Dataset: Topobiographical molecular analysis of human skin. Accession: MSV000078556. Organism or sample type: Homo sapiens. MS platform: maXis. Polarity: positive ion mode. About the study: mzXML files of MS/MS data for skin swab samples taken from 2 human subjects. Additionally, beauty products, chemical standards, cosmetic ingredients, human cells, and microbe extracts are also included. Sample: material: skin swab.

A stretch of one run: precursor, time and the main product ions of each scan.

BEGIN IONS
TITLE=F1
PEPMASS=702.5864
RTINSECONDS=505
153.084 9
163.069 15
185.130 9
189.164 8
226.944 7
227.127 6
241.135 7
255.177 7
278.888 7
335.215 8
337.098 12
349.249 8
358.999 7
359.157 8
365.135 100
371.105 7
386.837 7
389.862 7
399.317 8
410.317 9
533.392 7
567.803 7
637.515 7
668.505 11
699.490 9
699.546 8
700.518 7
700.563 8
END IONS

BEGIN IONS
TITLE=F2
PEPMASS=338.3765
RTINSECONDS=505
95.088 18
100.077 19
100.116 29
109.104 33
114.092 17
128.109 20
135.115 16
137.134 17
142.126 31
149.133 16
153.126 16
167.179 17
170.154 19
181.161 26
184.171 27
205.198 17
212.208 21
219.213 18
226.221 17
240.232 17
254.249 17
266.253 22
268.259 26
269.264 24
303.307 88
304.304 23
321.316 100
322.315 47
END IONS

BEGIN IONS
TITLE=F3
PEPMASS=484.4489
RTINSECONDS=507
99.044 9
101.063 8
113.060 16
117.058 8
117.095 8
129.050 8
131.089 8
133.102 6
141.108 10
141.130 9
151.117 6
152.091 8
155.182 10
175.109 7
177.124 7
193.123 22
194.126 5
197.023 7
211.131 100
212.137 11
228.006 8
229.166 9
251.897 7
257.080 7
259.137 7
320.837 7
352.187 7
482.300 7
END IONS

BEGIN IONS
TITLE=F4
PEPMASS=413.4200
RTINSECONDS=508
93.070 7
105.069 7
109.099 10
131.085 7
145.100 7
159.117 26
161.130 10
163.147 6
173.133 8
177.128 8
178.131 8
187.147 12
213.165 7
221.227 7
231.174 8
233.192 9
235.242 6
241.194 8
255.212 24
261.257 8
262.267 7
269.222 7
273.222 8
353.322 7
395.367 100
396.371 25
397.371 7
411.359 40
END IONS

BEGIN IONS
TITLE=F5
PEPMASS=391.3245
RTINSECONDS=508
91.055 4
95.084 5
105.071 5
117.071 5
121.030 19
137.134 5
139.146 5
149.023 100
150.026 12
151.100 4
155.092 4
159.114 12
167.034 16
168.039 4
169.040 4
171.116 4
175.154 5
185.133 7
195.121 4
201.167 6
207.212 5
221.227 5
225.930 4
281.160 4
289.286 6
337.103 4
377.333 4
389.167 5
END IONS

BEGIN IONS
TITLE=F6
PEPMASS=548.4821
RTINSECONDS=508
117.090 20
155.130 12
173.155 26
214.149 20
231.196 30
233.173 20
247.186 16
269.718 21
280.178 12
295.224 30
337.110 35
347.275 12
357.776 14
405.326 12
414.825 15
453.832 11
531.410 20
539.844 12
539.917 100
540.416 57
540.913 59
541.513 12
541.923 13
542.398 41
542.896 27
543.386 17
544.386 11
END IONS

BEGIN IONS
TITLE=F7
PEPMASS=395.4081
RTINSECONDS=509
95.084 19
105.070 30
111.117 17
117.067 27
129.068 24
131.086 38
133.102 43
134.108 20
139.148 17
145.102 100
146.104 23
147.116 33
159.116 71
165.171 15
167.182 15
173.132 27
174.133 17
187.149 19
214.171 14
241.193 29
247.241 17
255.207 40
269.222 15
275.274 53
289.288 18
297.257 14
301.289 14
393.305 15
END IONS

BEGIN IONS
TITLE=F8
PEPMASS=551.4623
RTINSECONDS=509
117.094 11
117.120 8
159.139 11
173.154 30
174.156 17
175.133 9
185.130 8
231.192 10
272.195 11
289.239 8
295.225 12
330.242 10
330.741 8
337.109 8
347.273 17
389.297 8
523.388 8
539.915 51
540.415 55
540.912 33
542.391 26
542.886 16
543.387 14
543.901 10
548.424 100
548.927 75
549.427 27
549.934 12
END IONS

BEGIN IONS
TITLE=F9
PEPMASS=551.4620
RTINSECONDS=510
115.111 42
117.090 23
173.154 71
174.160 14
175.134 12
176.133 11
185.132 15
214.152 16
231.198 23
243.177 24
269.717 12
272.202 12
295.226 34
301.217 15
330.242 14
359.768 11
533.455 11
539.912 83
540.413 83
540.913 28
541.415 15
542.389 71
542.895 61
543.392 32
548.427 93
548.929 100
549.429 63
549.937 22
END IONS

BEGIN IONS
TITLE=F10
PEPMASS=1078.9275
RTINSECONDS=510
115.115 100
117.103 65
173.153 59
233.071 51
300.184 54
372.163 59
1061.777 49
1062.815 43
1070.633 46
1075.809 54
END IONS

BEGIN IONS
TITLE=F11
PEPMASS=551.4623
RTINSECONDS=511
115.113 30
117.089 16
173.154 62
214.154 19
231.197 32
243.176 11
269.717 25
272.194 16
272.698 14
277.218 10
289.237 10
295.227 11
298.742 17
328.265 11
330.242 11
406.328 11
533.447 10
539.914 74
540.416 75
540.919 41
541.420 16
542.393 72
542.891 61
543.395 24
548.427 100
548.929 79
549.431 37
549.929 21
END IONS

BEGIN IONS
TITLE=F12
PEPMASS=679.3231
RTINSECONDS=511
337.106 35
338.112 7
365.137 100
366.140 16
367.148 5
END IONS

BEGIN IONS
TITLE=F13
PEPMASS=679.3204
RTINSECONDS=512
243.093 2
337.105 40
338.109 7
365.136 100
366.140 19
367.143 5
END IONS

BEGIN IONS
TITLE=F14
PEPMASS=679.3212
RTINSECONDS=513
337.105 67
338.108 14
365.136 100
366.139 27
367.138 3
677.496 2
677.536 2
END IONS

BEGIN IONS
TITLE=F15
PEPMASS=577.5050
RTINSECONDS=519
133.099 18
173.151 35
231.196 34
233.077 20
243.167 19
261.110 50
263.127 18
267.164 16
269.708 16
274.213 16
277.213 16
337.103 100
338.109 25
347.279 17
365.137 34
366.127 24
385.813 17
418.805 18
485.339 16
491.001 17
512.821 32
537.482 18
563.268 16
568.932 43
569.430 53
571.917 26
572.403 19
575.411 21
END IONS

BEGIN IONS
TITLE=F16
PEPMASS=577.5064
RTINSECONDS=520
115.112 16
117.091 11
173.152 52
175.134 10
177.167 10
231.196 17
233.174 14
241.200 14
243.175 10
261.112 13
270.223 11
272.199 12
277.224 10
284.125 9
298.734 18
330.246 12
337.107 36
338.108 16
344.096 10
365.136 9
505.339 10
568.937 100
569.437 73
569.938 32
570.424 12
571.405 27
571.913 27
575.414 10
END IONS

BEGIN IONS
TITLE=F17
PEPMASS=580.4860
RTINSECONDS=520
117.091 13
173.155 38
174.154 11
214.154 14
231.195 26
233.176 10
243.180 10
269.714 21
289.242 11
298.748 15
302.213 9
330.237 15
337.103 11
371.240 9
429.282 10
455.151 10
568.934 54
569.440 53
569.932 35
570.450 13
571.413 38
571.911 46
572.914 10
577.237 11
577.449 78
577.949 100
578.448 62
578.964 12
END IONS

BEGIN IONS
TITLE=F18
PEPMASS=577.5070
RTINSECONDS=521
115.111 22
117.091 21
173.153 39
175.132 12
231.195 12
232.201 7
233.174 14
243.174 12
261.112 7
269.718 11
270.218 7
289.238 10
298.740 18
327.760 11
337.102 21
338.110 7
365.138 7
371.247 7
385.800 11
405.317 8
422.353 7
568.933 100
569.437 64
569.935 24
570.435 17
571.412 22
571.911 33
572.409 10
END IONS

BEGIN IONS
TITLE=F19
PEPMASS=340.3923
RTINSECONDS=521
105.034 20
116.060 6
149.139 8
163.038 8
163.076 100
207.175 8
239.071 7
277.062 7
297.744 7
305.193 7
314.142 7
337.099 9
338.107 81
END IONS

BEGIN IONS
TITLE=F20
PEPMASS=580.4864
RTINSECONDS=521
115.113 17
117.093 16
173.154 31
175.132 6
214.154 12
231.196 12
249.198 6
269.717 8
272.197 6
289.240 7
299.244 8
299.757 7
327.764 9
337.107 6
359.259 7
369.259 6
427.313 7
568.936 56
569.437 26
569.940 26
570.444 6
570.936 6
571.414 30
571.915 29
577.450 68
577.951 100
578.454 54
578.948 13
END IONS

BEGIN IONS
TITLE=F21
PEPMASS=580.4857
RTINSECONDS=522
115.112 16
117.092 10
173.151 23
174.158 5
175.131 6
214.156 16
231.197 16
233.175 9
243.177 7
269.721 23
270.218 5
272.195 7
272.699 5
289.235 7
298.742 6
311.223 6
327.759 8
563.383 5
568.932 29
569.437 37
569.937 18
571.412 30
571.909 16
572.413 13
577.447 73
577.948 100
578.450 45
578.953 15
END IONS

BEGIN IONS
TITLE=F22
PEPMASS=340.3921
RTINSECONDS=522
105.035 34
107.966 5
161.001 6
163.074 55
163.104 8
177.093 6
225.888 7
228.150 6
295.179 5
338.108 100
338.338 9
END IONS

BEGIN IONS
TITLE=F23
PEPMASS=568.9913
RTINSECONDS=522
115.110 41
117.090 26
173.154 100
174.154 23
175.129 13
214.157 39
231.194 22
233.173 27
234.186 15
241.193 19
245.268 14
250.199 17
261.205 17
269.719 29
272.199 33
272.704 19
298.738 22
299.243 16
302.213 11
309.229 17
327.766 28
330.243 15
368.192 12
369.259 16
406.322 17
560.928 13
567.362 17
568.986 22
END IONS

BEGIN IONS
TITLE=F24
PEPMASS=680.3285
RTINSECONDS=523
170.953 2
233.177 2
336.738 2
337.105 65
338.109 10
339.104 4
365.135 100
365.260 3
366.140 32
367.145 4
647.508 2
END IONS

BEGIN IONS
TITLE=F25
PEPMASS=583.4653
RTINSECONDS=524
115.110 7
173.113 5
173.153 26
191.170 5
214.152 13
215.163 5
243.177 8
244.179 5
267.155 6
272.701 6
293.211 9
295.231 9
301.219 7
323.217 5
337.099 7
371.239 9
445.310 7
571.411 19
571.916 23
572.419 16
579.925 69
580.425 100
580.929 78
581.431 21
581.874 5
581.925 12
END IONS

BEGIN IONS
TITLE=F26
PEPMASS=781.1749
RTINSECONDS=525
101.087 17
115.110 18
117.092 27
118.091 16
153.101 15
173.149 22
175.137 22
215.143 20
231.193 25
243.949 17
257.191 16
275.175 20
283.265 17
311.234 15
327.243 17
337.105 28
357.287 17
365.136 100
369.273 26
377.799 18
415.792 16
443.184 16
469.307 17
502.340 15
506.909 16
588.005 16
690.912 17
722.409 15
END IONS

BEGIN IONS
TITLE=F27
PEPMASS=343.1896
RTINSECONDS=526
105.033 32
106.034 10
145.093 6
163.076 100
164.079 18
179.094 5
269.075 5
290.213 6
304.131 5
307.204 5
309.984 5
311.222 4
318.914 5
323.321 7
341.259 4
END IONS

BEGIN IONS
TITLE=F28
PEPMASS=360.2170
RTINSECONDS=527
105.034 30
106.037 6
107.966 2
109.066 3
163.076 100
163.119 2
163.989 2
164.078 11
229.094 2
256.303 2
345.255 2
END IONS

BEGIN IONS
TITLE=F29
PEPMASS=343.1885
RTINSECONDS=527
105.033 29
106.035 8
109.971 7
135.047 6
163.076 100
164.078 14
217.159 6
283.020 6
327.279 6
340.356 6
341.196 6
341.266 6
END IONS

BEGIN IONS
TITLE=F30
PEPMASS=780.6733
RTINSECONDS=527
115.073 12
115.110 25
117.092 27
157.124 15
161.135 22
173.159 25
218.198 15
239.163 12
281.050 13
298.735 13
307.193 13
316.238 14
337.108 17
338.109 13
365.137 100
366.142 17
367.262 16
371.239 15
560.418 14
667.451 13
761.786 13
775.544 13
776.957 13
777.556 13
778.253 14
778.498 18
778.563 15
778.683 17
END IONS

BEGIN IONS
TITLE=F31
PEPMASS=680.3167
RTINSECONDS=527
337.104 45
338.106 8
340.105 3
365.136 100
366.140 22
367.140 5
END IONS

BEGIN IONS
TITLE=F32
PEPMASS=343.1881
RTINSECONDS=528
99.044 3
105.034 24
106.034 3
135.010 3
139.111 3
163.076 100
164.079 18
171.115 3
183.104 3
195.177 3
243.198 3
257.045 4
301.144 3
341.270 3
341.367 3
END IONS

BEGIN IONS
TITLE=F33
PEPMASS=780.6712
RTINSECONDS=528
88.048 13
115.074 13
115.114 24
117.090 17
118.095 22
143.079 14
173.152 23
174.157 13
175.133 15
177.106 12
186.127 13
232.186 12
233.175 13
270.728 12
298.735 13
308.236 15
321.236 15
329.224 13
331.204 13
337.101 38
365.136 100
366.141 15
371.234 16
423.956 13
468.399 13
659.467 18
772.580 17
778.985 13
END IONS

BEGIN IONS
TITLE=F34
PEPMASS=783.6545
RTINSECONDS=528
107.086 9
108.088 9
115.113 9
117.092 13
159.155 9
173.154 39
174.156 8
178.169 8
214.158 9
216.170 8
231.194 10
301.222 8
337.107 26
342.902 9
365.135 67
366.139 16
405.326 9
467.371 8
543.384 8
772.073 8
772.558 9
774.598 8
779.458 9
779.945 10
780.594 59
781.093 100
781.587 37
782.089 50
END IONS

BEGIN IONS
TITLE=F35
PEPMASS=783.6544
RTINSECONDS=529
105.069 6
115.079 6
115.112 12
117.089 11
173.155 12
219.133 7
223.073 9
231.197 9
337.108 9
340.110 6
365.136 63
366.139 12
471.308 9
484.254 7
488.345 6
502.393 6
504.870 6
592.545 6
716.256 6
772.053 8
772.447 6
780.591 77
780.764 6
781.095 100
781.219 12
781.280 7
781.590 52
782.096 35
END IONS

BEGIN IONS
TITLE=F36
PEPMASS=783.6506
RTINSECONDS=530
115.111 12
117.091 17
173.153 21
175.133 15
189.144 6
227.128 6
231.195 12
233.173 10
255.226 6
270.218 7
307.245 6
313.202 7
337.105 15
365.136 70
366.137 19
367.143 7
369.276 7
421.854 7
429.280 7
475.369 6
768.374 7
772.579 11
773.184 7
780.594 80
781.093 100
781.452 6
781.596 62
782.090 34
END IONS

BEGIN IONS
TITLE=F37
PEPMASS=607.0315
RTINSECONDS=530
115.110 57
173.154 71
174.153 38
214.959 31
231.195 32
232.204 34
255.272 31
264.238 32
269.228 35
277.923 32
286.223 32
298.738 40
315.175 34
337.105 32
360.258 32
365.135 100
366.132 48
370.278 43
386.806 32
393.931 40
465.375 35
507.209 42
569.438 45
597.948 57
598.455 86
600.429 58
604.412 35
605.437 54
END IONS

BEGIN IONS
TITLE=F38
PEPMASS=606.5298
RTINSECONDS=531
115.112 38
145.124 14
149.132 13
173.153 35
212.175 27
214.156 27
215.043 13
231.197 20
233.176 21
261.111 33
267.160 21
269.719 33
270.718 16
289.239 22
301.220 14
329.246 13
337.104 21
365.134 49
366.132 35
366.161 21
445.837 14
473.853 13
597.956 100
598.457 44
598.957 42
599.793 13
600.429 13
600.921 29
END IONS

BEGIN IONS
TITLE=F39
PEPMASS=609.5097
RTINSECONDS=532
115.111 18
117.091 13
173.152 31
174.160 15
175.133 10
214.156 15
231.194 9
252.194 8
269.715 9
272.197 23
298.744 10
313.251 8
327.759 8
331.214 9
365.139 8
423.362 100
424.364 26
577.479 9
597.952 31
598.457 49
598.954 36
600.428 18
600.941 15
601.435 8
606.467 68
606.969 88
607.470 62
607.975 21
END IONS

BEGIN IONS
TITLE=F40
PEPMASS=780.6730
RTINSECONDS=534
115.078 12
117.090 19
127.093 14
173.156 41
231.193 21
233.174 38
267.171 14
284.813 12
291.224 26
298.743 12
307.245 12
337.107 21
337.779 13
359.026 12
365.136 100
366.141 12
429.282 17
442.298 12
465.336 12
529.387 12
538.183 12
726.123 15
766.601 12
772.073 12
772.641 12
776.171 12
778.653 16
779.048 17
END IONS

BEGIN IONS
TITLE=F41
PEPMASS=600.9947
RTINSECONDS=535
115.111 41
117.093 18
173.153 80
175.132 17
214.154 12
231.197 47
233.174 23
243.171 13
261.109 27
269.720 28
270.223 22
272.197 20
298.739 32
301.216 12
317.168 12
328.267 15
330.236 24
336.766 12
347.280 12
356.777 10
365.136 59
366.146 13
443.859 12
487.313 10
597.955 49
598.453 100
598.959 40
599.448 19
END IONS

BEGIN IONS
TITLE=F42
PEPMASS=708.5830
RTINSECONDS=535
117.090 2
141.112 3
142.110 2
251.049 2
307.111 3
327.077 3
365.135 100
366.138 27
367.141 5
383.146 7
425.288 2
439.207 10
440.209 4
474.936 3
495.267 7
607.385 4
663.454 8
664.459 6
706.539 3
END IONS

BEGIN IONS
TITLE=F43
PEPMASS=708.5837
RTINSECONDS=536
327.079 5
328.086 2
338.107 2
365.135 100
366.139 30
367.142 6
383.145 7
384.145 2
439.204 11
495.266 4
496.266 3
497.260 3
607.394 3
663.455 17
664.454 9
665.466 5
END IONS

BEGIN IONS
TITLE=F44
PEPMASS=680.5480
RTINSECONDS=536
251.044 2
327.078 11
337.106 60
338.109 18
339.105 4
365.136 100
366.140 29
367.143 5
383.142 19
384.146 4
439.204 17
440.211 4
495.269 8
607.386 2
663.453 22
664.459 16
665.462 3
END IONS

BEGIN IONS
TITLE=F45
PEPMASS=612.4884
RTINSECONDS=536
115.111 5
173.152 15
214.158 5
233.172 5
243.170 7
289.235 5
301.224 4
330.237 8
337.102 6
359.255 3
369.255 5
429.282 5
487.320 4
546.368 4
585.833 3
600.429 7
600.934 15
601.431 7
601.941 5
608.946 82
609.165 3
609.447 100
609.950 65
610.449 43
610.676 3
610.945 6
END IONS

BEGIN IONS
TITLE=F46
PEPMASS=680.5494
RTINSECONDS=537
233.164 3
243.170 2
327.080 10
337.104 47
338.107 8
339.106 2
365.136 100
366.139 28
367.140 6
383.140 21
384.145 8
439.205 19
440.202 9
441.211 2
495.266 8
496.270 5
607.391 2
629.459 2
663.451 29
664.459 19
665.454 6
678.577 2
END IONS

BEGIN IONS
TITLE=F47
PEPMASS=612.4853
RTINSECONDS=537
115.111 8
173.153 14
243.173 8
272.197 9
290.240 4
301.219 5
311.178 4
337.103 5
418.309 4
427.300 4
429.276 4
482.898 4
485.338 5
487.347 5
577.474 4
600.436 6
600.933 12
601.432 10
602.430 6
604.526 4
608.947 69
609.448 100
609.948 56
610.170 4
610.449 23
610.784 4
610.936 8
END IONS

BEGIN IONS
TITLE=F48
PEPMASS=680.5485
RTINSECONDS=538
251.047 2
327.077 7
337.104 46
338.107 10
339.109 2
365.137 100
366.138 23
367.145 3
383.141 16
384.143 8
439.205 14
440.208 2
441.221 3
495.264 4
496.272 2
607.392 6
608.403 3
663.452 31
664.457 16
665.458 8
END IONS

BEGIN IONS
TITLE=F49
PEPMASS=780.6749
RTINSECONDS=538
115.110 82
116.078 55
116.114 34
117.093 78
157.122 31
173.154 100
197.113 29
215.131 31
231.193 55
233.176 78
236.040 29
272.130 31
279.220 29
292.310 32
337.103 74
365.140 97
366.142 99
418.794 34
445.830 32
469.816 30
695.723 32
711.051 30
715.958 30
772.573 38
774.084 31
775.107 45
777.567 31
778.528 30
END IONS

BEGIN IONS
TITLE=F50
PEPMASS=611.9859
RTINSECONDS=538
117.097 4
173.117 5
173.152 6
231.204 4
243.177 7
272.198 6
273.161 5
277.218 8
295.227 9
301.222 5
337.102 7
455.321 3
552.230 4
600.428 15
600.940 6
601.421 4
601.958 5
603.002 5
608.947 62
609.078 3
609.341 4
609.447 100
609.948 41
610.447 13
END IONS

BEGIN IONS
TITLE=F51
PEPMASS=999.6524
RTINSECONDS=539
131.066 5
154.971 8
261.133 5
275.911 6
277.241 5
289.076 6
337.105 100
338.104 23
338.144 5
339.242 5
452.940 6
547.089 6
664.441 4
685.435 21
686.434 9
687.443 5
763.923 6
END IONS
